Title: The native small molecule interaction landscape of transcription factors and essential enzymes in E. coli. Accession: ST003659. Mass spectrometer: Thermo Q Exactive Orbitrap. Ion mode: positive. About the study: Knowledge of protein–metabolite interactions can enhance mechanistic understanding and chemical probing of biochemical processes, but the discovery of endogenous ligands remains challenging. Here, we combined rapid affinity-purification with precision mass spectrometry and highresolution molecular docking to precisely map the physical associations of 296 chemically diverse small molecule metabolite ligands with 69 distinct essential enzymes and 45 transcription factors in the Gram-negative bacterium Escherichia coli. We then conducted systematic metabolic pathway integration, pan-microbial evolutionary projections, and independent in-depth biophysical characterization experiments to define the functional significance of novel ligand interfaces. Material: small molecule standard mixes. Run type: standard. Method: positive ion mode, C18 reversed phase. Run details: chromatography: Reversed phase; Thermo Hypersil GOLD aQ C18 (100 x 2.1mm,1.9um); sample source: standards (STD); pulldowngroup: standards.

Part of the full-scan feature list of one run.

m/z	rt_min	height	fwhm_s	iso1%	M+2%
241.988	1.75	5.8e4	4	-	-
227.983	1.75	5.8e4	5	-	-
245.016	1.75	5.7e4	5	-	-
259.991	1.75	5.7e4	5	-	-
331.032	1.75	5.6e4	4	-	-
264.984	1.75	5.5e4	5	-	-
297.082	1.75	5.3e4	4	-	-
315.038	1.75	5.2e4	5	-	-
455.944	1.75	5.2e4	4	-	-
324.031	1.75	4.8e4	7	-	-
250.986	1.75	4.8e4	5	-	-
377.934	1.75	4.6e4	7	-	-
323.030	1.75	4.6e4	4	-	-
289.037	1.75	4.5e4	5	-	-
191.030	1.75	4.4e4	4	-	-
295.965	1.75	4.4e4	5	-	-
236.009	1.75	4.3e4	7	-	-
242.995	1.75	4.3e4	4	-	-
173.039	1.75	4.3e4	5	-	-
340.905	1.75	3.9e4	8	-	-
263.016	1.75	3.7e4	4	-	-
213.992	1.75	3.5e4	4	-	-
342.921	1.75	3.4e4	4	-	-
327.016	1.75	3.3e4	4	-	-
244.024	1.75	3.1e4	4	-	-
357.928	1.75	3.1e4	4	-	-
276.996	1.75	3.0e4	4	-	-
356.940	1.75	3.0e4	4	-	-
223.056	1.75	2.8e4	4	-	-
347.972	1.75	2.8e4	4	-	-
226.984	1.75	2.7e4	4	-	-
358.915	1.75	2.7e4	8	-	-
287.993	1.75	2.6e4	4	-	-
376.962	1.75	2.6e4	5	-	-
366.936	1.75	2.5e4	4	-	-
277.991	1.75	2.2e4	8	-	-
326.978	1.75	1.8e4	4	-	-
257.060	1.77	2.3e5	4	-	-
237.006	1.77	1.3e5	10	-	-
241.016	1.77	1.3e5	5	-	-
305.033	1.77	1.2e5	4	-	-
158.974	1.77	1.2e5	8	-	-
299.042	1.77	1.1e5	4	-	-
217.999	1.77	1.0e5	9	-	-
287.022	1.77	9.8e4	4	-	-
239.049	1.77	9.5e4	4	-	-
318.040	1.77	9.0e4	4	-	-
217.988	1.77	8.2e4	7	-	-
349.090	1.77	7.8e4	4	-	-
222.991	1.77	7.4e4	8	-	-
285.065	1.77	7.0e4	4	-	-
259.026	1.77	6.9e4	9	-	-
211.055	1.77	6.5e4	4	-	-
346.035	1.77	6.3e4	4	-	-
317.082	1.77	6.1e4	4	-	-
332.056	1.77	6.0e4	4	-	-
378.043	1.77	5.4e4	4	-	-
289.086	1.77	5.2e4	4	-	-
272.034	1.77	5.1e4	4	-	-
161.039	1.77	4.8e4	7	-	-
286.014	1.77	4.8e4	4	-	-
186.969	1.77	4.6e4	5	-	-
172.990	1.77	3.4e4	11	-	-
396.934	1.77	3.3e4	7	-	-
306.969	1.77	2.8e4	12	-	-
318.920	1.77	2.4e4	10	-	-
221.994	1.77	2.2e4	4	-	-
204.980	1.78	2.4e5	7	-	-
297.009	1.78	2.1e5	8	-	-
291.053	1.78	1.7e5	7	-	-
176.985	1.78	1.3e5	7	-	-
189.992	1.78	1.2e5	7	-	-
336.931	1.78	1.1e5	11	-	-
199.045	1.78	8.3e4	8	-	-
191.000	1.78	8.3e4	13	-	-
179.050	1.78	6.9e4	9	-	-
181.045	1.78	6.6e4	5	-	-
239.006	1.78	6.6e4	10	-	-
235.022	1.78	6.5e4	7	-	-
207.027	1.78	6.2e4	5	-	-
204.008	1.78	5.3e4	9	-	-
249.996	1.78	4.7e4	4	-	-
349.939	1.78	4.3e4	10	-	-
193.001	1.78	4.2e4	7	-	-
208.003	1.78	4.0e4	8	-	-
175.018	1.78	3.9e4	10	-	-
264.030	1.78	3.5e4	10	-	-
324.980	1.78	2.9e4	8	-	-
208.967	1.78	2.9e4	8	-	-
267.048	1.78	2.9e4	8	-	-
213.024	1.78	2.9e4	5	-	-
226.977	1.78	2.9e4	9	-	-
203.972	1.78	2.9e4	5	-	-
299.010	1.78	2.7e4	9	-	-
193.029	1.78	2.7e4	8	-	-
320.002	1.82	5.7e4	6	-	-
271.076	1.82	4.5e4	9	-	-
165.034	1.82	1.7e4	8	-	-
251.975	1.84	2.4e5	7	-	-
219.949	1.84	2.2e5	7	-	-
223.980	1.84	2.2e5	7	-	-
223.022	1.84	2.2e5	6	-	-
192.962	1.84	2.1e5	7	-	-
247.012	1.84	1.8e5	6	-	-
241.032	1.84	1.7e5	6	-	-
209.006	1.84	1.7e5	7	-	-
207.045	1.84	1.5e5	9	-	-
218.962	1.84	1.5e5	4	-	-
181.011	1.84	1.5e5	4	-	-
235.998	1.84	1.4e5	7	-	-
251.004	1.84	1.4e5	7	-	-
238.967	1.84	1.3e5	6	-	-
193.065	1.84	1.1e5	6	-	-
233.965	1.84	1.1e5	4	-	-
315.051	1.84	1.0e5	4	-	-
183.007	1.84	1.0e5	4	-	-
338.892	1.84	9.9e4	7	-	-
273.004	1.84	9.6e4	7	-	-
298.971	1.84	9.5e4	4	-	-
351.900	1.84	8.8e4	6	-	-
176.989	1.84	8.6e4	4	-	-
224.953	1.84	8.5e4	6	-	-
283.984	1.84	8.5e4	6	-	-
277.042	1.84	8.4e4	4	-	-
247.981	1.84	8.3e4	4	-	-
269.010	1.84	8.3e4	10	-	-
213.037	1.84	8.2e4	6	-	-
227.017	1.84	8.0e4	6	-	-
195.027	1.84	8.0e4	4	-	-
293.968	1.84	7.7e4	4	-	-
219.960	1.84	7.3e4	6	-	-
222.019	1.84	7.3e4	7	-	-
195.000	1.84	7.2e4	6	-	-
210.928	1.84	7.0e4	6	-	-
258.988	1.84	6.6e4	6	-	-
190.964	1.84	6.4e4	6	-	-
237.996	1.84	6.0e4	6	-	-
228.939	1.84	5.6e4	7	-	-
326.941	1.84	5.2e4	6	-	-
281.037	1.84	5.2e4	8	-	-
283.025	1.84	4.8e4	3	-	-
330.979	1.84	4.4e4	6	-	-
320.882	1.84	4.1e4	6	-	-
227.040	1.84	3.8e4	4	-	-
219.986	1.84	3.8e4	6	-	-
236.993	1.84	3.7e4	4	-	-
328.863	1.84	3.6e4	6	-	-
296.001	1.84	3.4e4	4	-	-
207.017	1.84	3.2e4	8	-	-
368.939	1.84	3.0e4	4	-	-
249.007	1.84	2.8e4	7	-	-
195.061	1.84	2.8e4	4	-	-
261.021	1.84	2.7e4	4	-	-
332.882	1.84	2.7e4	7	-	-
197.023	1.84	2.7e4	6	-	-
398.896	1.84	2.6e4	4	-	-
298.947	1.84	2.5e4	8	-	-
348.916	1.84	2.3e4	11	-	-
212.925	1.84	2.2e4	4	-	-
336.896	1.84	2.1e4	8	-	-
215.034	1.84	2.0e4	12	-	-
297.963	1.84	2.0e4	11	-	-
270.976	1.84	1.7e4	6	-	-
230.614	1.86	1.8e4	9	-	-
199.022	1.86	1.8e4	33	-	-
208.133	1.88	1.8e4	12	-	-
199.058	1.88	1.5e4	4	-	-
556.734	1.89	2.6e4	110	-	-
287.058	1.91	1.6e4	7	-	-
588.724	1.93	1.9e4	30	-	-
207.876	1.93	1.7e4	31	-	-
219.011	1.95	2.2e4	22	-	-
342.887	1.95	2.2e4	33	-	-
280.888	1.95	2.0e4	35	-	-
545.816	1.95	1.7e4	29	-	-
274.851	1.95	1.6e4	29	-	-
171.033	1.97	3.5e4	149	-	-
227.176	1.97	3.1e4	33	-	-
172.033	1.97	3.0e4	132	-	-
268.904	1.97	2.1e4	68	-	-
166.967	1.97	1.8e4	28	-	-
425.827	1.97	1.6e4	32	-	-
485.812	1.99	3.0e4	34	-	-
381.801	1.99	2.6e4	36	-	-
574.745	1.99	2.4e4	33	-	-
203.939	1.99	2.4e4	85	-	-
397.845	1.99	2.1e4	28	-	-
252.923	1.99	1.6e4	33	-	-
531.800	2.01	2.9e4	30	-	-
284.884	2.01	1.7e4	26	-	-
352.847	2.01	1.7e4	29	-	-
236.977	2.01	1.6e4	29	-	-
514.723	2.02	2.7e4	30	-	-
286.871	2.04	2.3e4	31	-	-
345.875	2.04	1.6e4	28	-	-
329.178	2.04	1.6e4	29	-	-
195.876	2.04	1.5e4	29	-	-
193.016	2.06	5.8e4	7	-	-
426.799	2.06	2.4e4	35	-	-
300.202	2.06	2.1e4	28	-	-
192.008	2.06	1.9e4	6	-	-
181.065	2.06	1.9e4	6	-	-
207.032	2.06	1.7e4	4	-	-
196.933	2.06	1.6e4	29	-	-
279.946	2.08	2.2e4	36	-	-
210.019	2.08	1.8e4	4	-	-
206.024	2.08	1.8e4	4	-	-
277.921	2.08	1.7e4	33	-	-
167.032	2.10	2.3e5	4	-	-
229.002	2.10	1.9e5	6	-	-
247.013	2.10	1.1e5	6	-	-
205.029	2.10	1.1e5	4	-	-
242.979	2.10	9.5e4	4	-	-
200.985	2.10	8.3e4	6	-	-
234.946	2.10	8.1e4	6	-	-
285.978	2.10	7.7e4	4	-	-
271.998	2.10	7.0e4	4	-	-
322.989	2.10	6.7e4	4	-	-
285.045	2.10	6.3e4	6	-	-
243.978	2.10	5.4e4	6	-	-
264.986	2.10	4.0e4	4	-	-
207.025	2.10	3.7e4	6	-	-
262.014	2.10	3.5e4	6	-	-
190.985	2.10	3.4e4	6	-	-
213.025	2.10	3.2e4	4	-	-
151.058	2.10	2.9e4	6	-	-
350.959	2.10	2.6e4	6	-	-
231.035	2.10	2.6e4	4	-	-
273.998	2.10	2.5e4	6	-	-
192.980	2.10	2.3e4	34	-	-
259.998	2.10	1.9e4	12	-	-
519.241	2.10	1.8e4	31	-	-
241.107	2.10	1.6e4	8	-	-
252.958	2.10	1.6e4	27	-	-
201.073	2.10	1.5e4	28	-	-
171.063	2.10	1.5e4	30	-	-
299.879	2.12	1.9e4	29	-	-
188.925	2.14	1.5e4	33	-	-
246.019	2.15	1.6e5	6	-	-
293.014	2.15	1.4e5	6	-	-
207.081	2.15	1.1e5	6	-	-
217.039	2.15	1.1e5	6	-	-
189.006	2.15	5.9e4	6	-	-
255.071	2.15	4.8e4	6	-	-
247.027	2.15	4.8e4	8	-	-
221.060	2.15	4.4e4	9	-	-
260.035	2.15	3.9e4	6	-	-
193.065	2.15	3.8e4	6	-	-
244.155	2.15	3.4e4	6	-	-
213.005	2.15	2.9e4	6	-	-
232.014	2.15	2.8e4	6	-	-
213.992	2.15	2.7e4	4	-	-
220.003	2.15	2.4e4	7	-	-
231.045	2.15	2.4e4	4	-	-
201.061	2.15	2.3e4	6	-	-
199.028	2.15	2.0e4	4	-	-
237.007	2.15	1.9e4	4	-	-
209.077	2.15	1.9e4	4	-	-
281.887	2.15	1.8e4	30	-	-
287.860	2.15	1.7e4	29	-	-
264.029	2.21	6.5e4	9	-	-
453.860	2.21	2.6e4	103	-	-
169.047	2.23	2.7e5	4	-	-
263.035	2.23	2.3e5	6	11	-
231.018	2.23	2.2e5	4	-	-
203.000	2.23	1.5e5	7	-	-
207.045	2.23	1.4e5	6	-	-
249.028	2.23	1.3e5	4	-	-
244.995	2.23	1.0e5	4	-	-
236.961	2.23	9.0e4	4	-	-
287.993	2.23	9.0e4	4	-	-
274.014	2.23	8.5e4	8	-	-
325.004	2.23	7.6e4	4	-	-
245.993	2.23	6.1e4	4	-	-
287.061	2.23	5.5e4	4	-	-
250.986	2.23	5.2e4	4	-	-
209.040	2.23	4.7e4	4	-	-
235.040	2.23	4.7e4	6	-	-
153.074	2.23	4.5e4	4	-	-
238.958	2.23	3.4e4	7	-	-
215.040	2.23	3.4e4	4	-	-
267.001	2.23	3.3e4	6	-	-
233.051	2.23	3.2e4	4	-	-
250.014	2.23	3.1e4	7	-	-
199.058	2.23	3.0e4	8	-	-
277.001	2.23	2.7e4	8	-	-
309.032	2.23	2.2e4	4	-	-
352.975	2.23	2.2e4	4	-	-
276.013	2.23	2.2e4	4	-	-
322.952	2.23	1.6e4	85	-	-
217.032	2.25	5.7e4	35	-	-
230.995	2.25	3.5e4	11	-	-
175.026	2.25	2.7e4	141	-	-
252.123	2.25	2.6e4	6	-	-
235.076	2.25	2.0e4	11	-	-
275.022	2.27	1.2e5	6	-	-
185.081	2.27	2.9e4	7	-	-
316.025	2.27	1.6e4	7	-	-
296.899	2.27	1.5e4	29	-	-
319.011	2.28	3.6e4	11	-	-
290.160	2.28	2.8e4	22	-	-
177.076	2.28	2.4e4	9	-	-
219.087	2.28	2.2e4	9	-	-
344.228	2.30	3.0e4	8	-	-
222.000	2.32	3.4e4	65	-	-
560.766	2.32	2.6e4	40	-	-
290.175	2.34	5.0e4	7	-	-
295.929	2.34	3.0e4	65	-	-
225.074	2.36	3.0e4	8	-	-
377.053	2.39	4.9e4	4	-	-
660.309	2.39	3.6e4	166	-	-
295.975	2.39	3.3e4	4	-	-
348.980	2.39	2.5e4	5	-	-
193.029	2.39	2.5e4	5	-	-
259.079	2.39	2.3e4	11	-	-
295.060	2.41	2.5e5	4	-	-
291.988	2.41	2.5e5	5	-	-
206.015	2.41	2.5e5	4	-	-
306.040	2.41	2.4e5	6	-	-
269.061	2.41	2.4e5	5	-	-
438.177	2.41	2.3e5	5	19	-
435.134	2.41	2.2e5	4	-	-
361.544	2.41	2.1e5	4	-	-
263.044	2.41	2.1e5	5	-	-
355.063	2.41	2.1e5	4	-	-
360.930	2.41	2.1e5	14	12	16
197.027	2.41	2.0e5	4	-	-
233.048	2.41	2.0e5	4	-	-
218.071	2.41	1.9e5	4	-	-
443.133	2.41	1.9e5	4	-	-
315.055	2.41	1.8e5	5	-	-
221.030	2.41	1.7e5	4	-	-
264.983	2.41	1.7e5	4	-	-
250.013	2.41	1.6e5	8	-	-
212.044	2.41	1.6e5	4	-	-
337.024	2.41	1.6e5	4	-	-
273.045	2.41	1.6e5	5	-	-
406.936	2.41	1.5e5	5	-	-
233.547	2.41	1.4e5	4	-	-
363.086	2.41	1.4e5	4	-	-
158.974	2.41	1.4e5	5	-	-
333.066	2.41	1.4e5	4	-	-
393.047	2.41	1.3e5	4	-	-
345.043	2.41	1.3e5	5	-	-
173.962	2.41	1.3e5	6	-	-
497.118	2.41	1.3e5	4	-	-
419.173	2.41	1.3e5	4	-	-
369.053	2.41	1.3e5	5	-	-
419.944	2.41	1.2e5	5	-	-
318.025	2.41	1.2e5	5	-	-
327.032	2.41	1.2e5	5	-	-
204.980	2.41	1.1e5	6	-	-
310.009	2.41	1.1e5	5	24	63
411.022	2.41	1.1e5	4	-	-
439.053	2.41	1.1e5	4	-	-
278.008	2.41	1.1e5	5	-	-
166.875	2.41	1.1e5	5	-	-
343.015	2.41	1.1e5	5	-	-
283.012	2.41	1.0e5	5	-	-
323.047	2.41	1.0e5	5	-	-
202.964	2.41	9.8e4	7	-	-
304.008	2.41	9.3e4	5	-	-
232.974	2.41	9.2e4	5	-	-
295.031	2.41	9.1e4	5	-	-
327.022	2.41	9.0e4	4	-	-
290.029	2.41	9.0e4	4	-	-
338.021	2.41	8.7e4	5	-	-
245.042	2.41	8.6e4	4	-	-
405.928	2.41	8.5e4	6	-	-
245.982	2.41	8.2e4	5	-	-
384.017	2.41	8.1e4	4	-	-
407.064	2.41	8.1e4	5	-	-
255.035	2.41	7.9e4	4	-	-
380.023	2.41	7.8e4	4	-	-
183.012	2.41	7.6e4	4	-	-
543.027	2.41	7.0e4	4	-	-
186.968	2.41	7.0e4	4	-	-
394.985	2.41	6.8e4	6	-	-
536.041	2.41	6.7e4	4	-	-
327.069	2.41	6.7e4	5	-	-
421.151	2.41	6.7e4	5	-	-
249.977	2.41	6.3e4	4	-	-
456.086	2.41	6.2e4	4	-	-
281.054	2.41	6.1e4	4	-	-
348.015	2.41	6.0e4	5	-	-
315.005	2.41	5.9e4	5	-	-
359.042	2.41	5.9e4	3	-	-
214.964	2.41	5.8e4	4	-	-
341.048	2.41	5.6e4	6	-	-
281.081	2.41	5.6e4	4	-	-
185.961	2.41	5.3e4	5	-	-
263.021	2.41	5.2e4	6	-	-
212.094	2.41	5.2e4	5	-	-
442.136	2.41	5.1e4	4	-	-
414.941	2.41	5.1e4	5	-	-
367.069	2.41	4.9e4	5	-	-
322.964	2.41	4.8e4	5	-	-
235.998	2.41	4.7e4	5	-	-
405.010	2.41	4.6e4	5	-	-
192.992	2.41	4.5e4	5	-	-
